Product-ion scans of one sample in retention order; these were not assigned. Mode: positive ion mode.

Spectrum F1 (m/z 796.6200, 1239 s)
strong (>30%): 183.987
medium (5-30%): 737.559
weak (<5%): 185.013 198.104

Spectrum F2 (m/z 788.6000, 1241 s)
strong (>30%): 184.026
medium (5-30%): 185.000 185.998

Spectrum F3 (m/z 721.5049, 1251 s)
strong (>30%): 184.073
medium (5-30%): 185.077 186.078 280.299
weak (<5%): 551.334 607.388

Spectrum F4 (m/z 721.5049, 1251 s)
strong (>30%): 184.002
medium (5-30%): 185.035 186.069 280.304 597.560
weak (<5%): 281.261 479.337 480.375 575.669 580.581 596.540 663.397 704.504

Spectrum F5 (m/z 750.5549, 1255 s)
strong (>30%): 184.022 390.289 625.596 626.597
medium (5-30%): 185.013 361.274 364.293 387.370 392.298 609.653 706.568 707.599 732.662
weak (<5%): 186.034 359.292 603.621 604.685 663.541

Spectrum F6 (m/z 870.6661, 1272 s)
strong (>30%): 184.073
weak (<5%): 147.040 152.952 185.792 309.866 326.691 518.187 596.378 616.957 635.586 662.933 678.360

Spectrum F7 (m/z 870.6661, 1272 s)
strong (>30%): 812.739
medium (5-30%): 811.728

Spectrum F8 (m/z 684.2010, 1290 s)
strong (>30%): 149.045 221.084 225.043 341.017 355.070 359.028 429.088
medium (5-30%): 147.066 207.032 223.064 239.095 266.999 281.051 285.010 299.062 400.984 418.995 475.003

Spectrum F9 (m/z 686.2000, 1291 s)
strong (>30%): 149.045 221.084 225.043 341.018 342.018 343.015 355.070 356.070 357.068 359.028 360.029 361.026 429.088 431.087
medium (5-30%): 239.095 281.051 285.009 402.983

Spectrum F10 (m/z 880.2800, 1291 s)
strong (>30%): 237.079
medium (5-30%): 238.080 239.076 311.098
weak (<5%): 163.060 184.073 223.064 312.099

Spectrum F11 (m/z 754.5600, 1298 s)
strong (>30%): 392.376 393.343 735.693
medium (5-30%): 361.331 362.338 363.332 394.325 736.634

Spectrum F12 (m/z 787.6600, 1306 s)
strong (>30%): 184.029
medium (5-30%): 185.021 186.049 769.722

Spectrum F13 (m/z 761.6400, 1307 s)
strong (>30%): 184.015
medium (5-30%): 185.007 742.661
weak (<5%): 186.017 743.726

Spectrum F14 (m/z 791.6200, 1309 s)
strong (>30%): 184.073 185.077
medium (5-30%): 186.078
weak (<5%): 125.000 187.081

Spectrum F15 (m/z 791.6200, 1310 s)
strong (>30%): 184.005 185.015
medium (5-30%): 186.006
weak (<5%): 187.077 762.075

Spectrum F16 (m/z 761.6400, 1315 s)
strong (>30%): 184.040
medium (5-30%): 185.039 742.703
weak (<5%): 186.024 743.804

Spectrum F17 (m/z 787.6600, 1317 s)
strong (>30%): 184.002
medium (5-30%): 184.990 186.060 769.628

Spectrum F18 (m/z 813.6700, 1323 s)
strong (>30%): 184.020
medium (5-30%): 185.049 186.039 795.810

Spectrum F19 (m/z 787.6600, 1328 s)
strong (>30%): 184.034
medium (5-30%): 185.021 186.017 769.709

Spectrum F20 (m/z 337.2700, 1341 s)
strong (>30%): 245.260 263.238 319.283
medium (5-30%): 95.059 109.053 121.058 123.049 135.117 137.043 147.104 149.094 151.121 161.118 163.082 165.105 175.122 177.210 189.134

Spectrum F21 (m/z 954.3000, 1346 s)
strong (>30%): 237.079
medium (5-30%): 223.064 238.080 239.076 311.098
weak (<5%): 163.060 207.068

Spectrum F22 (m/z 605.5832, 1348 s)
strong (>30%): 299.294 346.371 570.629 588.575
medium (5-30%): 569.746
weak (<5%): 300.358 345.374

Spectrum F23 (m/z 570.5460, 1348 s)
strong (>30%): 225.201 254.317 299.317 328.369
medium (5-30%): 121.024 123.046 125.072 135.038 137.044 149.068 151.097 158.148 163.129 172.171 207.178 253.314
weak (<5%): 153.080 553.520

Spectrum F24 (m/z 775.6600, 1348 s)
strong (>30%): 184.026
medium (5-30%): 185.021 186.019 757.673
weak (<5%): 651.755

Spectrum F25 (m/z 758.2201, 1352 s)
strong (>30%): 149.045 184.073 221.084 225.043 281.051 299.062 341.018 355.070 359.029 415.037
medium (5-30%): 147.066 167.055 239.095 285.010 326.966 344.977 429.089 475.003

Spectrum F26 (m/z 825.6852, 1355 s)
strong (>30%): 183.960
medium (5-30%): 765.637 766.613 807.714
weak (<5%): 184.835 796.380

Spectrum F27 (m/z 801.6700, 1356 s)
strong (>30%): 184.006
medium (5-30%): 185.001 186.004 783.709

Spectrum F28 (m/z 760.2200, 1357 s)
strong (>30%): 184.073
medium (5-30%): 149.045 221.084 225.043 281.051 282.051 283.048 299.062 300.062 341.017 342.018 343.016 355.070 359.028 360.028 361.025 415.036 417.034

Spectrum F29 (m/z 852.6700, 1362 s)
strong (>30%): 184.017
medium (5-30%): 184.993 792.655 793.676
weak (<5%): 185.995 668.803

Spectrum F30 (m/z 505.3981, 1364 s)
strong (>30%): 487.451 488.336 496.819 497.519
medium (5-30%): 151.156 287.311 364.278 391.157 407.264 419.407 428.272 431.751 445.421 447.365 459.395 470.357 475.653 477.733

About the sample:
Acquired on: LTQ Velos ETD
Study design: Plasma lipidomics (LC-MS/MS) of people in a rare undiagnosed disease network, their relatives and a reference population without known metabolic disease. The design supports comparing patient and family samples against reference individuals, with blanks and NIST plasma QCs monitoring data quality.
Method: LC-MS/MS lipidomics positive mode
Run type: pooled QC
Data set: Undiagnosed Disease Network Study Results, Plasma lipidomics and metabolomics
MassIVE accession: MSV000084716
